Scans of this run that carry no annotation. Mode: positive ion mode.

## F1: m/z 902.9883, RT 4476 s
603.5945 999
843.7548 906
885.7452 874
884.8340 834
601.4874 295
739.7875 143
857.7067 143
876.7227 142
838.8749 141
629.6679 138
844.6824 137
605.8188 133
755.4768 132
533.7054 122
184.1052 121
867.7623 121
239.0840 110
651.3679 106
689.7942 103
464.3519 100
862.8834 95
864.8987 93
719.6401 93
391.4189 92
600.6254 91
789.8898 82
891.3601 78
548.8981 75
632.3521 74
602.5572 74
874.6298 67
759.6377 67
692.7255 66
607.6932 64
518.6100 63
635.8269 60

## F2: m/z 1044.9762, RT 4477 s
745.7635 999
717.8801 599
631.6428 583
1027.9412 340
689.7510 256
603.6048 253
659.6885 242
743.7438 204
771.9189 173
577.5904 134
605.6696 117
633.7103 99
984.8656 96
661.7368 95
1026.5612 79
773.8766 77
715.7197 72
1010.2084 71
1009.2365 59
719.7334 56
746.5560 51
663.7798 44
691.6935 42
388.0453 38
759.8666 37
549.5388 36
328.7512 35
744.6052 34
423.9967 31
635.9086 29
986.9861 28
425.0784 24
539.4298 24
728.5710 22
893.4829 21
760.6749 21

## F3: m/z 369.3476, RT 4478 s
369.3470 999
161.1305 134
147.1150 130
135.1151 105
327.0739 95
175.1459 67
259.2388 64
109.1000 64
243.2075 62
149.1306 62
215.1765 60
203.1768 58
95.0845 54
257.2230 49
287.2697 49
189.1614 48
123.1154 44
233.2234 43
273.2543 39
121.0997 36
229.1921 34
163.1463 30
201.1611 30
247.2386 28
133.0996 23
219.2076 23
205.1922 23
97.1001 21
217.1922 20
111.1157 19
193.1924 18
179.1773 17
137.1308 17
151.1460 16
107.0842 15
187.1458 14

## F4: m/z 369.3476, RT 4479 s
243.1443 999
257.2144 777
287.3186 672
233.1780 638
259.1619 596
203.1893 586
161.0687 583
189.1295 535
273.2751 532
351.1882 454
327.2040 438
135.0453 438
215.1031 430
175.1436 413
229.2015 375
149.1305 373
147.1606 317
313.2560 285
219.2409 253
247.1635 250
217.2178 236
205.1487 202
163.1446 199
245.1648 176
201.1396 171
179.2085 160
285.2890 142
271.2105 117
299.2666 115
261.2284 111
309.0175 105
95.0969 104
231.2535 100
121.0190 97
109.0687 96
193.2017 96

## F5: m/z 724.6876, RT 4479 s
361.2690 999
364.2565 360
266.2800 264
119.0841 173
95.0844 173
203.1767 158
121.0998 113
133.0994 109
129.0530 105
269.2215 89
131.0833 85
107.0843 85
157.0993 84
105.0680 78
184.0716 78
109.1003 75
133.0843 71
97.0639 68
117.0682 67
137.1306 64
123.0784 62
163.1449 61
161.0940 56
120.9626 55
535.0403 53
123.1157 50
463.3833 50
192.8968 48
601.5089 47
99.0244 46
352.1793 46
681.7643 44
495.4150 44
475.7120 42

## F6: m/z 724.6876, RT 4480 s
364.3114 999
707.5430 857
706.6302 829
361.3131 416
636.4758 119
308.7933 96
688.4622 95
665.3320 79
666.5208 66
624.2754 66
711.1154 63
570.4033 62
640.5464 59
642.4640 53
253.2518 53
593.8048 51
583.7916 49
599.7765 47
403.4369 47
698.8964 44
679.4784 44
440.2152 44
606.3027 43
463.4318 43
692.1219 43
660.3617 42
259.1799 40
590.3483 40
472.5266 39
664.4858 38
601.0298 37
421.2093 37
611.2148 35
592.3885 35
557.7046 35
208.9238 34

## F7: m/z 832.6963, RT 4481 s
184.0014 999
185.1153 101
814.8596 81
186.0398 61
815.8102 50
773.6019 37
744.4772 37
562.8105 36
804.8809 31
649.7037 29
719.7650 26
706.7478 26
813.9839 24
355.1586 24
772.7428 24
568.6035 23
341.2816 21
807.5604 20

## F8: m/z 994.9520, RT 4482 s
400.9918 999
642.9698 420
624.9608 354
316.8990 338
636.5910 329
665.6250 288
693.6562 283
637.5952 283
664.6213 261
692.6536 213
109.0999 145
95.0847 122
399.9892 111
818.9813 100
635.5875 94
641.9683 90
123.1153 82
97.1001 74
721.6879 71
111.1153 70
137.1307 59
663.6207 56
720.6848 54
184.0712 50
691.6486 48
540.8657 47
623.9561 44
110.1033 44
358.9429 40
640.9525 39
908.8983 39
448.9456 38
314.8827 36
608.5571 35
96.0874 29
266.9892 28

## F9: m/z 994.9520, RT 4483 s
664.7038 999
665.7698 943
637.6854 816
636.6282 674
693.6843 483
692.7307 461
635.5977 380
663.7732 289
720.7373 238
977.1174 195
721.8834 158
691.7570 140
978.0057 126
976.2241 111
882.9652 103
609.7495 80
552.6494 72
580.6055 65
777.6825 58
581.5562 50
599.6748 49
719.8065 47
588.5507 47
579.5828 47
981.0424 47
985.3218 46
711.5977 46
967.9139 45
959.7764 43
709.6357 43
934.8237 39
589.6809 35
553.5897 33
566.4996 33
737.6537 32
907.8665 31

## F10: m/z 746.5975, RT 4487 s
183.9961 999
605.5258 142
547.4194 86
729.5614 53
728.7885 49
727.9502 37
703.5667 23
184.9251 23

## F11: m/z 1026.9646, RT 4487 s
184.0706 999
390.0293 556
388.0302 159
266.9827 150
389.0273 102
109.0130 66
1010.8785 63
655.4625 63
702.0671 63
578.4935 63
716.3475 62
558.1244 61
152.1143 60
338.3282 58
280.7665 58
423.9993 57
575.9622 55
161.8911 54
486.7630 53
455.2261 52
517.3985 50

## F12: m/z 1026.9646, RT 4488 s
1010.0652 999
677.8076 378
1009.2643 344
613.6674 130
1008.1859 112
388.1774 98
992.0854 92
966.0177 85
966.8547 82
577.4072 76
981.1449 70
996.6270 65
741.7186 64
928.8959 54
703.4563 53
999.3888 50
687.4285 50
912.8268 49
994.2239 49
993.0778 48
725.7570 44
423.7828 43
968.1362 42
771.2673 42
884.8977 40
878.6102 38
649.8584 38
769.9724 35
986.1439 35
772.0699 34
985.2627 34
460.3560 33
976.8353 33
880.6554 33
685.7311 32
843.5858 32

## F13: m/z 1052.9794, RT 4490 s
1035.2786 999
1009.3016 933
995.0619 534
1051.1486 439
993.8066 432
992.9878 337
1023.1838 292
1036.2350 274
971.3511 253
266.0810 247
796.7560 226
1006.4797 209
798.1117 206
1021.9868 195
1010.2048 194
910.9358 194
955.7034 190
574.7389 188
918.7277 143
991.6329 114
1008.3115 112
450.0633 108
1016.1965 105
979.0756 89
809.8634 84
806.3038 83
834.0620 82
940.0425 77
936.4003 77
460.2378 61
504.4431 57
603.6340 56

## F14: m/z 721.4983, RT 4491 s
183.9692 999
703.4506 285
661.1500 86
185.0571 73
704.4989 43
595.5236 39
580.4445 36
662.1772 32
663.3282 30
594.3359 24
697.9053 23
581.5378 23
623.6178 23
692.7312 22
675.6875 21
556.7977 20
645.7040 20

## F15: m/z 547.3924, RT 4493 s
305.0906 999
435.2158 692
530.3843 548
529.4130 264
323.1812 262
417.0698 108
487.5123 53
511.3136 35
489.4042 34
503.4444 31
538.7172 28
307.0117 27
361.2108 26
403.2939 26
488.6993 23
459.4060 21

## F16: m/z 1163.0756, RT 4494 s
1145.2015 999
889.9286 471
1062.5188 281
1103.4463 267
1146.0645 261
1092.1583 243
1117.0894 229
1118.7386 187
943.7430 181
1066.4294 140
1051.3204 135
1128.3236 133
924.7417 123
1134.2428 115
717.1718 113
951.7585 112
600.1840 102
781.4037 86
1114.5431 86
1078.1624 83
862.9252 72
696.8196 70
338.3255 62
430.0492 53
580.8701 49
388.1906 44

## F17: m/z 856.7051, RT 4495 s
184.0067 999
838.9075 37
592.4581 30

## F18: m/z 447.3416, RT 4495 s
289.0634 999
141.0671 724
307.2059 312
429.2880 183
85.0617 123
430.3494 51
389.2820 47
149.0333 45
387.2822 34
431.2413 21

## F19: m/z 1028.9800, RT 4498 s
1011.9601 999
1010.9856 849
1020.0094 387
673.5819 297
1012.8103 255
729.8646 205
992.8262 201
1010.0941 184
425.4990 177
426.1701 176
994.4650 175
645.6044 174
970.0435 165
982.1501 163
744.9225 157
984.7170 142
783.5494 136
757.7052 124
677.6256 117
916.9952 112
397.3792 111
389.0587 107
968.8279 103
890.2311 98
957.2273 97
988.3044 94
461.4572 93
902.0620 93
675.6389 93
996.1971 93
503.3420 92
772.5662 90
998.9803 86
573.7842 84
793.7203 84
650.3423 84

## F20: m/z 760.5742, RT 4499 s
183.9622 999
743.8461 115
742.8356 80
547.3885 69
619.6799 46
505.1656 46
504.4108 44
702.6405 37
281.0559 35
725.7136 32
742.0181 28
283.0593 26

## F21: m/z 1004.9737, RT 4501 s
986.8158 999
1004.9875 899
988.1021 883
970.2650 361
705.9443 308
731.8120 300
944.7638 235
703.8463 180
972.8691 179
966.3441 177
945.7083 173
649.7708 159
952.0223 155
919.7729 146
832.7941 142
892.4926 137
605.6105 137
810.9618 122
621.7832 120
968.9253 119
637.5554 109
426.0314 105
813.4730 104
971.6416 103
904.8636 101
309.2989 96
565.7665 92
962.5048 92
927.8114 90
886.8800 88
902.7015 82
576.6227 79
821.7959 78
958.9739 73
936.1354 73
678.4368 72

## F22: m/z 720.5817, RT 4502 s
183.9915 999
702.8077 66
594.5148 57
703.6306 51
702.0879 51
660.3455 32
593.3759 23

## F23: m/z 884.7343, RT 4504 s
184.0342 999
867.0194 370
824.6547 125
865.9313 113
701.7562 98
772.0524 82
856.9923 70
825.5089 69
867.6926 57
617.5464 55
852.1184 46
185.1375 44
845.2737 43
857.9812 41
698.3168 38
618.6831 37
821.6305 37
826.4963 35
213.0945 35
842.6207 32
577.7064 31
599.4276 30
306.2494 30
699.5767 28
277.1249 26
508.3430 26
660.7084 26
797.7356 25
841.6064 25
601.5929 25
325.3130 23
510.7995 22
478.9471 21
731.0735 21

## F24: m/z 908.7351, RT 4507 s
184.0619 999
849.7837 836
890.9232 756
607.6223 543
848.4435 311
891.8438 297
625.6130 271
889.9595 249
899.7559 228
868.0148 147
725.7664 139
796.8146 133
382.6506 132
548.5404 128
473.9134 124
327.2343 115
878.4797 111
846.7820 110
285.2828 107
723.5170 104
605.6826 101
850.8242 95
708.4822 94
585.6027 90
677.4576 88
549.5306 85
489.2944 83
865.1484 83
741.9716 83
816.9966 82
881.0725 82
628.6896 82
221.0310 81
791.4587 79
635.1113 78
877.0017 77

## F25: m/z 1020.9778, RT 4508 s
663.6198 999
719.6814 394
95.0845 108
109.0999 89
97.1000 79
123.1153 55
111.1156 44
267.2648 36
323.3266 33
137.1307 32
397.3617 27

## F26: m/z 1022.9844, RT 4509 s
665.6254 999
664.6230 933
721.6874 429
720.6846 345
663.6194 291
95.0844 212
109.0998 168
97.1000 130
123.1152 115
719.6802 77
111.1156 64
267.2654 58
137.1306 55
268.2676 39
96.0875 37
110.1031 36
124.1181 27
324.3305 27
98.1032 26
398.3649 24
397.3678 22
125.1309 21
305.3192 21
323.3266 21

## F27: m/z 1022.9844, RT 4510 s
664.6817 999
665.6755 854
663.6847 307
721.7415 231
720.7389 219
719.7145 50

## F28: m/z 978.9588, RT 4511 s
960.9598 999
961.9719 798
574.4817 645
705.8560 599
918.8323 417
678.8166 338
943.5751 237
719.8541 226
681.6660 218
705.1974 208
576.4813 198
822.5526 197
579.6409 189
893.8185 180
951.0122 177
691.8076 175
941.8842 171
816.7170 168
520.8060 167
551.8342 151
546.9398 149
277.0775 141
523.4804 140
885.6110 140
866.5001 140
575.3861 139
959.1300 138
636.5034 133
811.0571 129
649.5325 128
488.4568 125
963.0254 119
947.8835 118
942.6416 117
804.4575 112
891.2985 111

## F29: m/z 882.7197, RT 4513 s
184.0281 999
823.7196 128
864.2144 119
864.9056 89
614.5658 74
599.6995 71
822.5669 66
865.8568 60
600.7087 48
699.8394 38
771.0146 37
184.9076 36
837.3699 35
580.7809 31
557.7659 30
616.6261 27
789.2611 27
650.5460 24
855.7334 23
832.1694 23
828.6534 22
848.8790 22
783.7627 21
752.4851 21
505.3047 21
506.6030 21
840.8398 20

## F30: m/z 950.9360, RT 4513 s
184.0708 999
124.9984 34
819.5253 31
581.0478 28
331.9148 26
206.9622 25
679.6104 25
278.1838 25
122.8575 25
527.5588 25
389.7048 24
331.9889 24
193.7734 23
328.7585 23
188.9069 21

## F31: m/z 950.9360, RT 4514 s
677.6412 999
932.8080 836
933.5765 721
908.6597 424
925.0096 357
551.5777 301
890.7601 291
866.3810 291
827.6237 278
649.8163 266
838.9325 249
941.3781 242
906.9888 201
663.7170 190
892.7140 190
833.4802 180
671.2319 180
902.7300 164
652.0002 160
623.5297 154
934.9420 150
942.0441 145
578.6021 134
410.2877 130
750.6213 128
669.7203 126
711.5953 124
549.6399 121
849.3129 116
938.9354 116
915.8732 116
394.2176 111
767.2162 105
435.4424 103
914.7037 102
851.7040 102

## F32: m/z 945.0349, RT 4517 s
945.0316 999
927.8824 501
926.9258 458
885.8175 280
936.6185 198
910.0898 166
928.4922 153
915.0946 144
935.5782 143
632.6965 126
645.6661 125
886.8102 115
882.7714 114
885.1379 113
908.8318 106
904.0123 105
860.5767 96
551.2329 95
687.0226 95
912.4485 85
806.6992 78
924.8351 75
543.7932 70
635.9227 64
884.0363 64
540.4532 64
651.1544 63
888.1941 63
613.5048 62
911.1104 62
347.3538 60
839.0350 59
302.3427 58
868.0640 58
857.3073 57
618.6115 55

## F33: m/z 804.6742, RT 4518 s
184.0111 999
787.6553 39
185.0523 31
786.6960 26
663.6626 25

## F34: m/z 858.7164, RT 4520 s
184.0197 999
185.0768 126
841.8617 71
840.3833 70
841.1597 53
717.8677 40
592.7211 31
798.7163 30
815.5255 29
799.8416 27
186.1349 23
675.6135 23
814.5754 22
621.7208 20

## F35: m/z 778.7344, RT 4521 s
184.0707 999
185.0740 248
186.0751 110
124.9981 48
207.9665 37
744.6696 29
293.9822 28
135.0055 27
124.9360 26
461.2255 26
713.9987 25
355.8963 25
96.8904 24
623.5261 24
132.0984 24
274.2623 23
578.9584 23
252.1310 23
340.0109 23
529.4631 23
318.1082 22
480.7971 22
99.9357 22
93.0534 22
232.9429 22
414.3916 21
533.6194 21
420.7153 21

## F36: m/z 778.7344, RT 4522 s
760.9515 999
184.0922 497
392.3791 452
749.1219 299
666.8556 279
325.2715 254
745.8683 246
591.4425 205
654.7388 187
698.8674 183
761.8676 180
718.7606 175
526.4425 175
418.1590 168
619.4971 167
507.5622 162
646.3585 149
732.5865 134
185.0241 128
460.3785 125
707.7926 119
548.9103 119
755.0458 115
719.5464 112
746.6864 107
482.6866 104
721.6355 97
592.5292 92
764.1715 91
720.7461 91
751.7468 89
527.2164 85
595.7039 82
387.3604 81
717.3542 78
186.0569 78

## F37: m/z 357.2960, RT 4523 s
245.2189 999
339.2559 638
115.1054 469
227.2125 242
297.1678 228
133.1072 206
113.1114 171
340.2098 124
321.2103 115
315.1159 103
313.2536 96
299.0218 93
311.2449 86
269.0363 82
254.1954 72
285.3277 69
239.2710 63
312.2862 62
217.1657 59
303.3037 58
281.2175 55
185.2018 53
157.1451 51
333.8580 50
231.1911 45
255.1298 44
295.1940 43
267.1142 42
182.1174 39
329.3486 38
142.0345 35
111.1225 35
158.0802 31
265.2424 30
268.1169 29
151.1499 29

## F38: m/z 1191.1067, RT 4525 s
889.9636 999
1131.2310 420
1031.3557 398
1173.4722 301
918.0166 287
1148.0806 282
1136.1659 243
928.0553 236
1139.2190 205
939.5339 137
1138.4467 134
1141.2690 131
882.6216 130
1164.6035 125
1146.6534 123
1150.3801 121
1107.4562 119
645.3442 112
1163.3170 110
963.3580 104
1132.3760 90
1120.3929 74
601.4668 62
1171.9526 40

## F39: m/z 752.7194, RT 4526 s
392.2641 999
735.4426 593
734.4857 591
364.3626 392
361.3064 252
693.8512 162
389.4294 160
611.7086 129
695.2233 75
743.4023 68
366.4022 63
723.1116 59
692.7100 58
363.2925 58
390.3000 56
391.3565 55
484.4687 55
709.4395 54
388.2596 52
694.5516 51
721.8010 50
611.0593 49
649.3481 48
365.2335 47
654.6322 46
678.6335 46
351.1827 41
704.6212 40
724.9810 38
608.8682 38
277.2085 37
728.9825 36
481.5507 35
466.5116 35
470.4348 35
720.7848 35

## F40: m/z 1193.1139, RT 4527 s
891.9663 999
891.0471 848
1175.2814 562
1133.0588 500
918.9169 437
1176.3428 433
920.7361 338
1049.0575 285
1105.0028 265
1134.2296 265
1174.4161 248
1121.1840 218
1151.5825 198
585.6976 182
675.6283 161
1155.1827 155
919.9874 153
1156.5637 152
925.1742 140
908.8903 131
631.1039 124
1163.2960 124
1079.9692 122
264.9846 119
889.9191 118
633.5222 107
1144.2336 101
863.2454 97
1073.8344 91
1178.3551 88
1145.4373 80
1025.0541 70
1079.1559 70
576.5131 55

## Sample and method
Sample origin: Homo sapiens
Instrument: LTQ Orbitrap Velos
Preparation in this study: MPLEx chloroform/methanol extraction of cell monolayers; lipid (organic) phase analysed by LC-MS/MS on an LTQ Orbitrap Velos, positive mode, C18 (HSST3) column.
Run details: material: cultured lung cells, lipid extract; treatment: pandemic H1N1 influenza virus (Cal04); strain: Calu-3; extract: MPLEx chloroform/methanol, organic phase (lipids); method: lipidomics LC-MS/MS, positive mode, C18 column, LTQ Orbitrap Velos; time: 7 h
Dataset: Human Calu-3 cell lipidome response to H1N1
